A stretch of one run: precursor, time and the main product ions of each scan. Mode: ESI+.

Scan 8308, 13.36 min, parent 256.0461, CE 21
88.0757 7
125.1073 8
157.0793 6
194.0092 60
256.0461 100

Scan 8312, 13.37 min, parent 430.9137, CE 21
60.0809 8
64.9775 12
98.9841 6
158.9640 100
311.2940 5
430.9149 21

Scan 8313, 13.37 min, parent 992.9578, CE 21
232.2886 19
315.1606 16
640.8329 17
992.9552 100

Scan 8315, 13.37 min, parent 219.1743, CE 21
139.1411 2
177.0907 3
219.1742 100

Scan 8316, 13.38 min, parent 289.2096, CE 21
88.1121 100
91.9470 19
122.0457 19

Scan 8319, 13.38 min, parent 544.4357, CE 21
181.0118 87
202.9301 94
210.0330 86
224.9805 98
227.0846 100
283.3397 82

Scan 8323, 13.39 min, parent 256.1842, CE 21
88.0756 1
125.1072 1
174.1056 1
194.0093 5
256.1841 100

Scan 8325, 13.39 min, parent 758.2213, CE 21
149.0448 9
239.0950 8
281.0508 17
299.0617 30
355.0703 16
359.0295 14
415.0366 16
429.0891 12
503.1076 13
758.2216 100

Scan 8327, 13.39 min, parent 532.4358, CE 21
88.0080 28
142.1228 100
151.1707 27
173.0458 26
198.8717 26
280.0099 27
389.9293 29
421.1320 26

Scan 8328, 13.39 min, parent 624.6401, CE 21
75.9882 18
88.1121 100
89.1153 22
90.0129 17
203.0855 81
221.0840 23
366.7570 16
513.2561 36
566.5711 30
569.3201 31

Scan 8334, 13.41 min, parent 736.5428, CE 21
94.9204 3
102.0425 3
225.7636 3
344.3113 3
495.2657 4
551.3263 11
607.3911 11
663.4526 10
736.5417 100

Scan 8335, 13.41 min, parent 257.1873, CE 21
74.0149 1
76.1105 1
82.0047 1
122.8376 1
194.0095 2
195.0122 3
257.1875 100

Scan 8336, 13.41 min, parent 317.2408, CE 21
51.2914 9
55.9094 9
70.5481 11
77.5075 8
84.2220 9
102.1277 100
119.8119 9
145.2636 11
300.6381 10

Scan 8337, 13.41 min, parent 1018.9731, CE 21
149.1273 5
149.1910 5
272.2046 5
727.3870 5
823.9081 7
1018.9733 100

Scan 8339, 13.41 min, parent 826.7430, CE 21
102.1278 11
217.1810 8
284.2579 9
333.8696 11
369.3508 100
397.4893 9
397.9415 8
621.6900 11
773.9357 10
774.6501 10

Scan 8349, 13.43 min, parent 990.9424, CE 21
197.1952 8
202.0887 14
211.9019 8
569.3323 7
601.3291 8
630.6977 7
850.6492 8
990.9512 100

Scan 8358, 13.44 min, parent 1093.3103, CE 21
221.0843 21
225.0429 12
281.0497 14
299.0618 21
355.0700 28
356.0699 14
359.0293 15
429.0894 15
430.0859 8
1093.3064 100

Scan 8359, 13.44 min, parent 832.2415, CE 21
184.0726 7
221.0848 12
269.2554 5
281.0512 14
299.0618 20
355.0693 44
407.9288 6
541.2349 6
784.4622 7
832.2383 100

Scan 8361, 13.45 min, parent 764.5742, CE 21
102.1276 100
764.5735 36

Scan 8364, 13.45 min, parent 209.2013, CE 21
149.0233 4
167.0339 1
209.2010 100

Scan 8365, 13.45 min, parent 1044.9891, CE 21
417.7744 4
514.9927 4
900.5215 4
1044.9884 100

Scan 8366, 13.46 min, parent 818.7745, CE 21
139.9454 10
156.1747 39
293.3144 10
483.0347 11
629.8325 10
762.4601 12
818.7764 100

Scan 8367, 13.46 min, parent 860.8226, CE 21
102.1277 100
860.8282 5

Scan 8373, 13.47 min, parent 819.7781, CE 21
112.8668 13
321.0165 15
363.3644 14
556.1338 11
801.0355 13
819.7809 100

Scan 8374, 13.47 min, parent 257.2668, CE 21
132.8827 1
194.0103 1
195.0127 2
196.0052 1
201.0698 1
240.0264 1
257.2669 100

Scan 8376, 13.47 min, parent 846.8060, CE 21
139.8684 26
184.1700 41
187.8333 26
250.2153 26
266.7008 30
320.9979 28
631.5187 32
661.6114 35
846.8052 100

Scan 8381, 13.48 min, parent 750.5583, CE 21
88.1120 100
750.5582 63

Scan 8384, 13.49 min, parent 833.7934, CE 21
172.1700 27
281.0518 42
341.0175 26
355.0692 100
356.0712 43
357.0669 25
747.0314 23
747.4914 34
771.8742 22
833.7955 41

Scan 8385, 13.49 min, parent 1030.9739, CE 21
139.9160 5
139.9230 5
144.8423 5
208.9833 4
304.6738 5
523.6690 5
526.1359 5
797.6994 5
1030.9712 100

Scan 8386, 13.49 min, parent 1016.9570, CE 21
111.9798 5
152.8313 5
166.9307 5
230.8807 4
266.7115 4
708.5239 5
966.3853 6
1016.9622 100

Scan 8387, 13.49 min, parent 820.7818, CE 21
102.9841 74
227.2842 84
270.2403 70
304.7868 73
413.2679 100
542.7261 83
690.0313 84
770.1496 78
820.7739 79

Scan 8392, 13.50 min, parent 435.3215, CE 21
65.0918 31
104.0873 33
141.0975 37
202.0669 42
336.3487 32
387.0738 34
426.8558 35
427.2669 34
435.3248 100

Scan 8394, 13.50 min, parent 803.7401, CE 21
301.1411 4
413.2660 100
414.2701 9

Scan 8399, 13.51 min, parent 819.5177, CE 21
156.1748 100
200.0474 47
218.9222 50
260.0371 49
268.7756 49
429.2407 58
480.3388 46
696.4587 50

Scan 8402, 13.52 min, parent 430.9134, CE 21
60.0809 8
64.9775 13
158.9640 100
430.9149 19

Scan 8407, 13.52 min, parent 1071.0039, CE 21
136.9174 6
140.9339 5
158.9292 6
410.1353 6
1071.0018 100

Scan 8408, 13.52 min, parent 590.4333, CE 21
98.0529 16
100.0877 13
102.1278 100
167.0409 15
293.1738 15
294.0840 14
590.4344 26

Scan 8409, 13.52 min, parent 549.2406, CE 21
61.5905 76
80.7182 79
86.5664 73
93.3462 72
116.3661 75
117.2329 97
253.3118 77
266.5603 76
402.2311 79
475.5879 100

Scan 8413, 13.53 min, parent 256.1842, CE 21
125.1072 1
194.0092 5
256.1840 100

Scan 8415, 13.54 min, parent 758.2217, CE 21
149.0450 8
184.0734 31
281.0508 14
299.0616 26
355.0695 12
359.0286 14
415.0380 14
429.0884 10
503.1066 12
758.2217 100

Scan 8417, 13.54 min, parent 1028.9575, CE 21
180.1120 3
307.0896 3
334.1404 4
390.8436 3
771.4082 3
931.9203 4
1001.3592 4
1028.9575 100

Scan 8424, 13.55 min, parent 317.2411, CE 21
102.1277 100
173.1207 14
284.0077 12
299.1636 12

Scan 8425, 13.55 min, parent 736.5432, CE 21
199.0524 3
370.1415 3
456.2967 3
495.2667 3
551.3282 9
584.7548 3
607.3928 13
663.4528 16
706.4380 3
736.5419 100

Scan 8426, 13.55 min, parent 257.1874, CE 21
77.9492 1
88.0758 1
125.1071 2
140.0451 1
146.9016 1
194.0091 2
195.0124 2
257.1876 100

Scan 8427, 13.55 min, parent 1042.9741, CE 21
368.4023 7
440.2783 6
510.7805 7
544.5859 6
611.9267 6
616.4045 7
659.4609 6
716.0302 6
737.3812 7
1042.9774 100

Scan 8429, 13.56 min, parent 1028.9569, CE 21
135.0348 83
231.9766 100
316.9753 89
373.3762 86
390.8450 90
498.0090 79
500.8581 75
588.2050 85
724.2169 89
749.3558 83

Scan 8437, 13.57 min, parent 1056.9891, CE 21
156.0921 14
232.1627 13
273.1433 13
291.1742 12
422.4095 13
429.3049 13
464.5128 12
638.1790 14
772.7475 14
1056.9867 100

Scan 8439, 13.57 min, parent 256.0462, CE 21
88.0757 9
125.1074 13
157.0793 9
194.0093 65
256.0461 100

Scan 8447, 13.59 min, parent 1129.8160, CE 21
221.0843 27
225.0426 14
281.0517 19
299.0620 20
355.0695 57
356.0704 24
359.0294 12
429.0890 21
430.0878 9
1129.8147 100

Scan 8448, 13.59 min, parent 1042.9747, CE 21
142.0236 87
196.0202 76
347.2614 100
512.5511 95

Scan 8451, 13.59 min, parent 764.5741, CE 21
102.1276 100
764.5738 36

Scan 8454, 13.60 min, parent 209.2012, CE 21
149.0233 5
167.0337 1
209.2010 100

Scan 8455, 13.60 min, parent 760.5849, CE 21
149.0452 20
184.0732 100
281.0515 23
299.0616 19
355.0695 23
359.0276 18
417.0348 27
429.0870 18
431.0862 19
760.5830 80

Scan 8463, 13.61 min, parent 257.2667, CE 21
82.9734 1
119.9468 1
125.1072 1
132.1292 1
150.1559 1
194.0087 1
195.0127 3
196.0049 2
257.2668 100

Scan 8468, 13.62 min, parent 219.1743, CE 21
50.0042 2
78.0842 2
135.0655 2
160.1356 2
177.0905 3
185.1685 2
194.9916 2
219.1742 100

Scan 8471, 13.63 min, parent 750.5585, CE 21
88.1120 100
750.5580 58

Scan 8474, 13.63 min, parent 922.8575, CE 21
201.1638 6
215.1791 4
367.3366 9
623.5753 100
624.5794 10
649.5902 47
650.5975 5
674.7184 4
800.0124 4
922.8628 31

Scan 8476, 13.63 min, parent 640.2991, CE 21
102.1277 100
103.1311 32
177.0232 12
203.2269 12
221.0842 12
247.2482 16
362.7172 14
463.4785 14
566.5744 15

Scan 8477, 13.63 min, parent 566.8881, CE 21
158.9639 64
282.2786 72
282.2974 48
283.2829 51
299.3061 36
300.3090 35
310.3106 40
310.3307 36
311.3140 100
430.9118 60

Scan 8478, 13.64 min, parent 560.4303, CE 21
86.0287 25
95.0219 27
128.9269 23
158.9639 100
170.1540 45
300.1586 28
309.6941 27
461.2469 27
479.2672 24
481.8604 27

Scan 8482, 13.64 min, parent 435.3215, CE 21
98.9558 29
218.8514 26
223.0528 25
268.3348 26
344.1714 27
435.3250 100

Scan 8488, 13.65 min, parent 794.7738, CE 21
97.8629 22
129.1239 21
203.0853 100
223.2833 21
313.0408 22
314.8456 21
478.8912 21
587.9102 22
794.7713 66

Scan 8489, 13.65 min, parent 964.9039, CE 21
102.1277 82
118.8980 46
196.1604 50
198.9554 50
242.0542 47
409.4225 51
608.8572 51
964.9095 100

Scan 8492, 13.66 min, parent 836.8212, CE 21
102.1277 100
836.8212 5

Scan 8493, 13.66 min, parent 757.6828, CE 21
149.0446 1
281.0510 1
299.0618 3
355.0699 1
359.0278 1
369.3519 1
389.3392 9
415.0362 2
429.0894 1
757.6830 100

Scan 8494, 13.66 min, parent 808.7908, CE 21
161.0773 90
259.0323 100
367.9831 84
381.0111 84
396.0610 80
424.0927 85

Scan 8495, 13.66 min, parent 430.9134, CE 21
60.0808 9
64.9774 10
158.9640 100
430.9147 19

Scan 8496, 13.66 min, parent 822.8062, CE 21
88.1120 100
822.8079 8

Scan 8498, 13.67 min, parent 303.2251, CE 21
102.1277 100
168.0860 10
237.1333 13

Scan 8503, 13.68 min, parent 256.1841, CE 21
125.1070 1
194.0093 5
256.1840 100

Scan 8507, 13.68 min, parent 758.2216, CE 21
281.0511 13
299.0614 23
355.0692 10
359.0287 14
369.3516 10
389.3389 100
390.3431 13
415.0355 9
429.0881 12
758.2208 93

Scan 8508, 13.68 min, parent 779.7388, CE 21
116.1072 77
116.1433 100
118.1228 53
120.8332 31
126.1156 31
184.9914 31
365.4483 33
370.3553 66

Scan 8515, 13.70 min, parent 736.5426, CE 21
82.0488 3
98.0601 3
191.9508 3
222.1273 3
447.4192 4
448.4223 5
551.3281 8
607.3905 11
663.4518 14
736.5428 100

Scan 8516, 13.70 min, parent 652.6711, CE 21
88.1120 100
96.9308 5
158.9635 7
565.5652 10
652.6727 25

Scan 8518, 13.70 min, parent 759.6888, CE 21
149.0448 4
184.0732 4
221.0842 4
281.0509 6
299.0616 13
300.0628 6
359.0286 4
390.3418 6
416.0345 4
759.6893 100

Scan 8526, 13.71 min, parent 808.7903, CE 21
130.1119 69
133.9856 71
184.0735 100
186.1460 85
423.3607 80
488.3552 83
742.6553 70
758.2096 79

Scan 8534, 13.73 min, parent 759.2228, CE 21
184.0726 9
281.0514 10
299.0612 16
300.0620 12
355.0702 8
389.3389 17
390.3429 17
416.0396 10
504.1062 9
759.2229 100

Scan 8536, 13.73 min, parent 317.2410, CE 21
91.0647 9
102.1277 100
112.0673 10
173.1570 12
180.1371 9
202.0888 15
299.1602 11

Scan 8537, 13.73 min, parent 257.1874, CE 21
72.8872 1
195.0129 2
196.0051 2
257.1875 100

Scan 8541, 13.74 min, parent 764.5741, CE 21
102.1276 100
764.5739 35

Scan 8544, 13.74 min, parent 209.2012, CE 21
149.0233 4
167.0337 1
209.2011 100

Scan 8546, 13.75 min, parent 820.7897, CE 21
413.2668 59
727.2922 25
744.8096 29
820.7902 100

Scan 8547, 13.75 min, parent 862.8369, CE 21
102.1277 100
200.2013 17
289.8994 4
514.0840 4
801.3850 5

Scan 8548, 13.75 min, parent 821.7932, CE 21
154.0741 50
158.9647 58
167.0718 50
785.5298 56
821.7932 100

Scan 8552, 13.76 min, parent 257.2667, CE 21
64.9773 1
81.0457 1
181.9278 1
194.0101 1
195.0128 3
196.0051 1
257.2669 100

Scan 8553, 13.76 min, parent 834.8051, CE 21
172.1695 100
221.0847 38
299.0618 41
355.0690 99
356.0715 63
357.0682 59
632.5151 40
747.4875 65
787.6874 32
834.8146 71

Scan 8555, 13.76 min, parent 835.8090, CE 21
102.1277 75
172.1700 100
356.0708 68
357.0700 60
383.8459 55

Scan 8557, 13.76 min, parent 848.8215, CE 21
119.9078 41
153.0242 41
186.1853 100
218.9709 51
233.0423 41
261.0649 41
466.8562 48
527.8350 45
564.0866 49
753.6234 41

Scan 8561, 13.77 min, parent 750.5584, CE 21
88.1120 100
750.5583 57

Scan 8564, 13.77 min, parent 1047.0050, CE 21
110.0083 4
114.8535 4
178.0059 4
222.0597 4
272.0009 4
416.8841 4
433.1918 5
846.4529 5
937.6992 4
1047.0046 100

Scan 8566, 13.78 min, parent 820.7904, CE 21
88.1122 100
173.8798 74
228.0907 73
245.9303 68
286.1295 75

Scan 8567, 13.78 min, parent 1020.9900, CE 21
187.0768 12
289.2515 11
345.0089 12
579.3814 13
1020.9849 100

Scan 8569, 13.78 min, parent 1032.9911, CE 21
115.1239 7
235.0077 7
353.1628 8
428.5012 7
1032.9888 100

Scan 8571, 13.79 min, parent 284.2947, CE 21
284.0558 1
284.2945 100

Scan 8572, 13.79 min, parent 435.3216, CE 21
52.0214 33
78.8980 37
172.9267 37
407.2491 35
435.3262 100

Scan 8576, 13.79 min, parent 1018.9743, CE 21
124.7270 6
144.8088 6
154.7812 7
430.9125 6
1018.9808 100

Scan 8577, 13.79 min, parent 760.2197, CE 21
158.9644 8
184.0732 33
281.0516 7
299.0618 16
300.0623 10
301.0610 11
359.0288 9
431.0896 7
624.9099 6
760.2201 100

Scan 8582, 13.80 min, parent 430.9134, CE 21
60.0808 10
64.9775 11
98.9842 4
158.9640 100
430.9157 15

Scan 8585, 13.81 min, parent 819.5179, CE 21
156.1745 100
253.0645 84
308.8224 82
624.8831 83
660.2327 74

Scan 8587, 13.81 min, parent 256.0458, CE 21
88.0756 7
125.1075 10
194.0093 57
256.0459 100

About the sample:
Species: Homo sapiens; human cytomegalovirus
Acquired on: Thermo Orbitrap Exploris 240
Study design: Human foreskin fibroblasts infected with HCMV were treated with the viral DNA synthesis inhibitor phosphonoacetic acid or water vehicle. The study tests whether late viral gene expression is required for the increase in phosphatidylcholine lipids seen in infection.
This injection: dose: 100 ug/mL; time: 72 hours post infection; material: cultured primary fibroblast cells; treatment: HCMV infection with phosphonoacetic acid; method: positive mode, reversed phase C18; strain: primary human foreskin fibroblasts (HFF)
Study: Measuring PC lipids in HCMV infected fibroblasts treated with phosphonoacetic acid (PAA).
